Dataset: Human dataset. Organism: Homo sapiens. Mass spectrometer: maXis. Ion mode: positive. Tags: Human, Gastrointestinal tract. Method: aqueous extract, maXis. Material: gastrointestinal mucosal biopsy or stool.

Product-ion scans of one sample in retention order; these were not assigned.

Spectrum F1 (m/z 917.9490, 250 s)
>10%: 120.0805,166.0591,235.1185,237.1222,265.1166,646.2943,711.8584,712.3615,712.8585,917.9536

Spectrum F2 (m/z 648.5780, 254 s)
>10%: 110.0705,120.0794,129.1021,159.0732,159.0906,173.1264,185.1272,213.0904,235.1218,373.1836

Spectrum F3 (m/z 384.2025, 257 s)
>10%: 156.1384,178.1192,183.1478,205.1300
<10%: 184.1579,209.0475,229.0772,245.0673,331.2100,384.2031

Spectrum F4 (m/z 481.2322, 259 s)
>10%: 110.0710,111.0741,120.0791,129.1021,183.1111,211.1534,225.0976,235.1147,285.1274,441.1867

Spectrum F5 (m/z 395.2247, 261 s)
>10%: 131.0729,143.0838,177.1100,205.1313,217.0592,237.1069,288.9787,331.1829,347.1868,391.2045

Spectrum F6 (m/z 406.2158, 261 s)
>10%: 133.0839,177.1095,208.0593,404.2148,406.2139
<10%: 110.0695,174.0699,207.0553,366.2036,403.2002

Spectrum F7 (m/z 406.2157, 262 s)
>10%: 110.0717,120.0798,134.0434,143.0810,155.0802,157.0942,172.1131,181.1399,247.1385,406.2153

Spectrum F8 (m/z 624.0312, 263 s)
>10%: 540.0045,622.0287
<10%: 393.9685,455.9847,475.9919,477.9883,558.0148

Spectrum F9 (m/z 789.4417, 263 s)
>10%: 120.0775,127.0835,129.1027,136.0788,159.0911,199.1289,213.0862,226.1178,710.3628,789.4417

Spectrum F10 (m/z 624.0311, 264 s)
>10%: 540.0042,622.0289
<10%: 393.9693,455.9865,475.9916,477.9872,558.0144,624.0315

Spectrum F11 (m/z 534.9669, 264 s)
>10%: 110.0740,120.0816,129.1009,136.0734,183.1131,201.1212,226.1564,227.1025,275.1684,374.1673

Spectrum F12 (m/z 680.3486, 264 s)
>10%: 110.0708,120.0820,129.1012,136.0758,143.1163,156.0759,173.1279,183.1497,211.1431,253.1286

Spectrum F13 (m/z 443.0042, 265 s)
>10%: 110.0723,129.1022,130.0860,143.0804,183.1131,185.0940,201.1214,213.0858,229.1152,382.2424

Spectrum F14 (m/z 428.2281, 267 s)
>10%: 133.0869,235.1053,277.0969,425.7215,426.2241,428.2268
<10%: 177.1110,231.0943,238.1150,334.9192

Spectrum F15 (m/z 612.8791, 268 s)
>10%: 129.1027,167.0785,197.1256,213.0881,215.1009,215.1388,216.1424,240.1356,469.2313,480.2440

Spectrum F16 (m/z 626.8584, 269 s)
>10%: 120.0808,121.0815,129.1025,159.1138,233.1637,240.1329,261.1583,623.0292,624.0298,625.0345

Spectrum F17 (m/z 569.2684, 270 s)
>10%: 110.0708,120.0799,136.0752,183.1108,192.0997,195.0848,235.1165,237.1219,238.1251,265.1169

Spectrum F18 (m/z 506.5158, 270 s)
>10%: 110.0703,120.0789,129.1020,141.0996,155.0809,159.0800,185.0946,280.1395,308.1706,393.2277

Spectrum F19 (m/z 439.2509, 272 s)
>10%: 102.0669,110.0709,129.1022,133.0846,177.1124,187.1121,187.1437,195.1130,221.1361,261.1306

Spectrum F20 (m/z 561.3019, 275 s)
>10%: 110.0711,120.0807,129.1019,159.0921,166.0594,188.0698,205.0979,220.1073,237.1341,350.2183

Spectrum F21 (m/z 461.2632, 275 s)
>10%: 120.0781,124.0825,133.0849,144.0747,166.0887,177.1118,201.1246,221.1361,235.1061,287.1407

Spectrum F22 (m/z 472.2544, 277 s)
>10%: 133.0842,177.1115,469.2457,472.2551
<10%: 144.0771,166.0893,215.1366,221.1328,241.1150,469.7476

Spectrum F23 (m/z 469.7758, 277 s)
>10%: 133.0843,144.0757,155.0943,166.0905,174.0700,177.1115,207.0524,221.1346,240.1085,447.2337

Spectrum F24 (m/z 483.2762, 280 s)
>10%: 110.0709,124.0782,129.1026,133.0857,134.0895,144.0757,146.0895,166.0894,177.1107,201.1213

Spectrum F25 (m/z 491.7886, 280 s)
>10%: 120.0790,129.0998,133.0860,144.0763,166.0891,177.1103,188.1051,221.1392,391.1862,469.2467

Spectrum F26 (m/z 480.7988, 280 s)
>10%: 102.0669,129.1006,133.0845,144.0773,155.0967,177.1117,221.1371,479.2479
<10%: 134.0919,175.0958

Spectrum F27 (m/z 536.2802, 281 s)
>10%: 104.0531,120.0804,147.1123,206.0986,248.1596,251.1202,252.1226,279.1148,282.1432,446.2589

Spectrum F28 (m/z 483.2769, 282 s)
>10%: 97.0648,129.1041,133.0854,155.0959,166.0902,177.1096,179.1417,200.1400,221.1380,437.2353

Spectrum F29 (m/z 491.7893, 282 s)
>10%: 124.0777,129.1028,133.0863,144.0770,146.0902,166.0879,234.1685,240.1265,331.2188,487.3298

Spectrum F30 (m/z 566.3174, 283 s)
>10%: 110.0709,129.1011,169.1332,183.1491,187.1056,197.1284,201.1187,209.1076,212.1027,229.1183

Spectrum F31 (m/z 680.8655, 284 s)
>10%: 104.0508,110.0706,129.1009,136.0782,213.0852,226.1515,227.1010,231.1289,243.1333,622.0301

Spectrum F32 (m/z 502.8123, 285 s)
>10%: 102.0676,133.0856,144.0760,177.1111,221.1389
<10%: 120.0810,124.0808,131.0727,155.0982,201.1216

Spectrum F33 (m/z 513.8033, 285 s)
>10%: 129.1046,133.0855,144.0766,166.0892,175.0953,177.1120,188.1008,199.1232,221.1358,233.0686

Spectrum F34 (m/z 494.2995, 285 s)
>10%: 102.0668,120.0818,124.0801,129.0996,130.1030,133.0848,136.0786,173.1271,254.1506,278.1819

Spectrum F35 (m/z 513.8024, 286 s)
>10%: 120.0818,129.1025,133.0849,144.0761,166.0896,177.1123,187.1389,221.1392,233.1474,463.2415

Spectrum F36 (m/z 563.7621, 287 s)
>10%: 110.0706,120.0789,129.1019,136.0757,166.0611,235.1168,237.1217,238.1266,285.1291,382.1473

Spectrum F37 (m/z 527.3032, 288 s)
>10%: 129.1019,131.0701,133.0860,144.0771,146.0956,155.0967,166.0914,168.1077,177.1114,221.1387

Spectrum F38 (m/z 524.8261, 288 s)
>10%: 102.0660,124.0801,131.0700,133.0857,144.0746,155.0965,166.0898,177.1122,178.1123,199.1248

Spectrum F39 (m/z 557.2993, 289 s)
>10%: 110.0699,111.0742,120.0797,129.1030,147.1106,185.1613,213.0582,221.1388,223.1537,271.1224

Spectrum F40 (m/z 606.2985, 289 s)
>10%: 110.0705,120.0798,129.1016,136.0738,169.1346,195.0885,237.1231,240.1313,283.1372,538.2944

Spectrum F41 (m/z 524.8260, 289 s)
>10%: 102.0654,120.0787,133.0851,144.0771,155.0968,166.0901,177.1107,221.1367
<10%: 124.0797,201.1206

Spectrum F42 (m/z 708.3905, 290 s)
>10%: 120.0801,129.1011,216.1324,233.1638,234.1669,261.1583,262.1623,270.1429,310.1744,332.1949

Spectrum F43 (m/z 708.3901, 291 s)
>10%: 120.0798,129.1020,201.0853,233.1636,237.1327,261.1579,270.1430,288.1510,332.1945,397.2099

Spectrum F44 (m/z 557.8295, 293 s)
>10%: 120.0820,129.1036,133.0844,144.0768,166.0881,173.1292,177.1104,178.1153,185.0915,201.1210

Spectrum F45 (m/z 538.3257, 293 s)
>10%: 102.0671,120.0792,124.0816,129.1028,133.0857,146.0926,156.0744,177.1115,251.1487,308.1753

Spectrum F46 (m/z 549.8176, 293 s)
>10%: 110.0687,124.0764,129.1016,133.0847,144.0764,173.1262,177.1110,178.1108,185.0928,221.1347

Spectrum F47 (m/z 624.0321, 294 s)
>10%: 540.0048,622.0294
<10%: 393.9695,455.9867,475.9917,477.9879,558.0148,624.0321

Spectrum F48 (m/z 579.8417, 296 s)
>10%: 102.0664,133.0859,144.0758,155.0983,166.0887,175.0945,177.1117,178.1133,188.1038,221.1381

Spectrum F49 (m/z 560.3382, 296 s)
>10%: 102.0681,120.0804,124.0798,129.1006,133.0856,146.0934,155.0977,177.1103,215.1379,227.1726

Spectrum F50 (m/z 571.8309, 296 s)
>10%: 110.0701,120.0797,129.1009,133.0851,144.0762,166.0889,177.1112,221.1348,280.1381,393.2213

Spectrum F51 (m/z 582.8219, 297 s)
>10%: 120.0784,133.0858,166.0883,177.1118,188.1039,582.8211
<10%: 110.0724,144.0755,299.1361,558.0146

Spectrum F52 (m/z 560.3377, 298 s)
>10%: 110.0700,120.0795,129.1007,133.0860,166.0828,169.1318,171.1131,177.1120,351.2119,444.2105

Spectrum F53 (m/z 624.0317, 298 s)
>10%: 540.0048,622.0290
<10%: 393.9684,455.9864,475.9915,477.9874,558.0137

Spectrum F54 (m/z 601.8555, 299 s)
>10%: 133.0857,144.0762,166.0881,177.1113,188.1021,221.1367
<10%: 124.0807,175.0990,199.1290,232.1245

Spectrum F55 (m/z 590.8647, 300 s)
>10%: 102.0681,110.0717,133.0860,144.0748,155.0977,166.0895,177.1110,211.1082,221.1379,589.3070

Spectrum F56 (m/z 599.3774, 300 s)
>10%: 110.0713,129.1018,133.0847,144.0750,166.0885,177.1121,201.1236,221.1373,259.0901,380.2064

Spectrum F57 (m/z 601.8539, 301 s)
>10%: 110.0698,120.0779,129.1014,133.0851,144.0744,155.1000,166.0889,177.1102,265.1620,283.1404

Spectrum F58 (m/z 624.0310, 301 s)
>10%: 540.0049,622.0293
<10%: 393.9692,455.9860,475.9933,477.9869,558.0136,624.0338

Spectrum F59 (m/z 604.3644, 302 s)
>10%: 102.0668,111.0736,120.0826,124.0809,133.0854,134.0895,146.0926,155.0970,159.0906,177.1118

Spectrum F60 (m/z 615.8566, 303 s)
>10%: 102.0661,110.0722,120.0805,133.0852,134.0868,144.0763,166.0911,177.1110,188.1023,221.1380

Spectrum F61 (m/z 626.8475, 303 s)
>10%: 129.1002,133.0859,144.0764,177.1102,188.1040,542.0076,623.0290,624.0301,625.0332,626.8493

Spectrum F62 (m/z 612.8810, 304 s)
>10%: 110.0716,129.1041,133.0855,136.0758,144.0773,167.0813,173.0974,201.1179,209.0990,217.1377

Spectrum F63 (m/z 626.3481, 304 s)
>10%: 102.0669,133.0862,177.1116,541.0101,623.0328,624.0348
<10%: 124.0793,559.0204,622.0269,626.3462

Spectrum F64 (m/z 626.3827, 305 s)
>10%: 102.0680,133.0867,155.0983,177.1117,623.0359,624.0361
<10%: 110.0706,124.0821,541.0120,559.0269

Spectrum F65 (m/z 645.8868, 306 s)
>10%: 133.0866,134.0902,144.0770,155.0997,166.0901,177.1139,178.1156,188.1031,221.1372,644.0168

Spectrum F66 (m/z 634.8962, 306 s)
>10%: 102.0670,133.0883,144.0776,155.0985,166.0913,173.1293,177.1127,213.0856,221.1382,226.1194

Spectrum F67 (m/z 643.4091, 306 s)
>10%: 102.0687,120.0828,129.1030,133.0870,144.0791,166.0893,177.1137,199.1292,221.1376,243.1194

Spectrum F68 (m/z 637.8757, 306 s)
>10%: 124.0805,129.1023,133.0858,134.0906,136.0749,144.0765,166.0886,177.1117,188.1048,602.0240

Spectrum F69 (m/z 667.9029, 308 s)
>10%: 129.1024,133.0873,144.0777,166.0903,177.1142,188.1049,201.1271,221.1393,622.0374,623.0407

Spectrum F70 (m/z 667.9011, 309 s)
>10%: 120.0797,129.1015,133.0863,144.0769,166.0905,177.1136,188.1033,200.1392,221.1389,622.0320

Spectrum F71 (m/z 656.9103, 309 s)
>10%: 124.0826,133.0866,134.0894,136.0801,144.0765,159.0959,166.0882,167.0826,177.1130,221.1403

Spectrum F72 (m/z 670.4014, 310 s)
>10%: 102.0680,124.0806,129.1025,131.0702,133.0849,146.0915,155.0957,177.1109,283.1774,622.0272

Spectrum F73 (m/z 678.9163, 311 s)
>10%: 102.0675,124.0800,129.1012,133.0851,144.0766,155.0976,166.0906,177.1118,188.1030,221.1369

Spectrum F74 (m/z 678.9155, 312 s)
>10%: 102.0662,120.0799,124.0801,129.1025,133.0851,136.0814,144.0768,166.0894,177.1118,221.1335

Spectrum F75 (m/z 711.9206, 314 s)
>10%: 102.0676,129.1010,133.0850,134.0877,144.0757,166.0885,177.1112,188.1025,221.1362,265.1656

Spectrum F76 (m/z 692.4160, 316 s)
>10%: 102.0665,129.1020,133.0851,155.0818,155.1012,177.1085,183.1464,540.0060,602.0244,622.0246

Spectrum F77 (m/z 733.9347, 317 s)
>10%: 129.1015,133.0852,134.0893,136.0736,144.0771,166.0885,177.1118,188.1025,210.1145,265.1635

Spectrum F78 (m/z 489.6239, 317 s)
>10%: 102.0679,133.0843,144.0759,152.0577,166.0879,177.1112,196.0827,217.0872,259.0872,349.1799

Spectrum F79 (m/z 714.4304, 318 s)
>10%: 110.0709,120.0804,129.1018,133.0855,136.0752,187.1442,215.1393,233.1627,240.0972,260.1067

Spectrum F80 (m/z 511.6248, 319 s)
>10%: 124.0792,133.0856,144.0757,147.0371,166.0889,177.1111,188.1000,218.0975,233.0675,277.0971

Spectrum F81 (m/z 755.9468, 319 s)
>10%: 110.0703,120.0800,124.0793,129.1019,133.0866,144.0752,166.0894,175.0955,177.1101,254.1436

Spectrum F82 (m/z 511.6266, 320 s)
>10%: 102.0670,124.0803,133.0853,134.0893,144.0750,146.0922,155.0988,166.0900,177.1116,221.1388

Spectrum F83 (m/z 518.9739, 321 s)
>10%: 102.0670,133.0857,144.0750,146.0932,166.0882,174.0708,177.1108,188.1024,221.1342,437.2332

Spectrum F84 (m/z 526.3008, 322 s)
>10%: 102.0675,124.0821,133.0851,138.0305,144.0773,166.0894,177.1109,182.0578,188.1014,240.1106

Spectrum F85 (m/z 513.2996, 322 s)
>10%: 102.0675,124.0807,131.0692,133.0857,146.0950,166.0907,177.1107,437.2303,438.2527,481.2569

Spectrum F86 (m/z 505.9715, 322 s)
>10%: 95.0873,102.0673,110.0697,124.0822,133.0846,175.0953,177.1124,195.0882,195.1448,221.1374

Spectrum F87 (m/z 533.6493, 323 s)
>10%: 102.0671,124.0797,133.0851,137.0628,144.0762,166.0877,177.1117,188.1010,196.0845,221.1372

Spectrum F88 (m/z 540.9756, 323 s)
>10%: 133.0851,137.0604,138.0325,139.0480,144.0759,166.0888,177.1115,188.1025,210.1138,221.1373

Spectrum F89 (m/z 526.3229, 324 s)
>10%: 102.0672,124.0814,133.0857,144.0755,146.0924,177.1119,178.1125,221.1380,349.1767
<10%: 166.0887

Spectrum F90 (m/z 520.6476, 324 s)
>10%: 102.0672,124.0807,133.0848,138.0311,146.0940,155.0986,177.1117
<10%: 113.0606,144.0781,221.1358

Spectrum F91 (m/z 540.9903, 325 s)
>10%: 102.0675,124.0805,133.0853,144.0755,146.0932,155.0989,177.1115,481.2628
<10%: 221.1401,331.1716

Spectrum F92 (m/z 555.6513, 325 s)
>10%: 124.0790,133.0857,144.0758,166.0894,177.1113,188.1034,210.1127,221.1379,232.1286,240.1126

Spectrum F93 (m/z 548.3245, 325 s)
>10%: 102.0668,124.0799,133.0854,144.0764,146.0933,166.0882,177.1116,188.1024,221.1384,525.2849

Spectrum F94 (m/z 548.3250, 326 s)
>10%: 102.0661,124.0807,133.0853,144.0772,146.0925,155.0984,166.0892,177.1106,221.1382
<10%: 481.2608

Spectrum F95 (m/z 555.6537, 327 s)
>10%: 102.0680,124.0810,133.0859,144.0759,146.0920,155.0983,166.0880,177.1119,188.1037,221.1366

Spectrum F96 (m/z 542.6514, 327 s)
>10%: 102.0660,110.0716,124.0792,133.0850,146.0885,166.0874,168.1049,177.1110,178.1135,221.1359

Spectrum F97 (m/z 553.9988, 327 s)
>10%: 102.0676,124.0802,133.0857,144.0760,146.0948,155.0989,166.0880,177.1115,221.1374
<10%: 199.1250

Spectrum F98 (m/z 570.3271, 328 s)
>10%: 122.0621,133.0862,144.0765,155.0997,166.0893,177.1114,188.1022,210.1142,221.1391,265.1640

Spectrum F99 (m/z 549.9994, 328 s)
>10%: 102.0664,111.0727,124.0789,133.0858,146.0933,155.0976,177.1102,221.1399
<10%: 131.0702,136.0811

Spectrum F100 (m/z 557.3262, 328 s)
>10%: 102.0680,124.0793,133.0864,134.0875,144.0778,146.0938,155.1003,166.0902,177.1108,221.1389
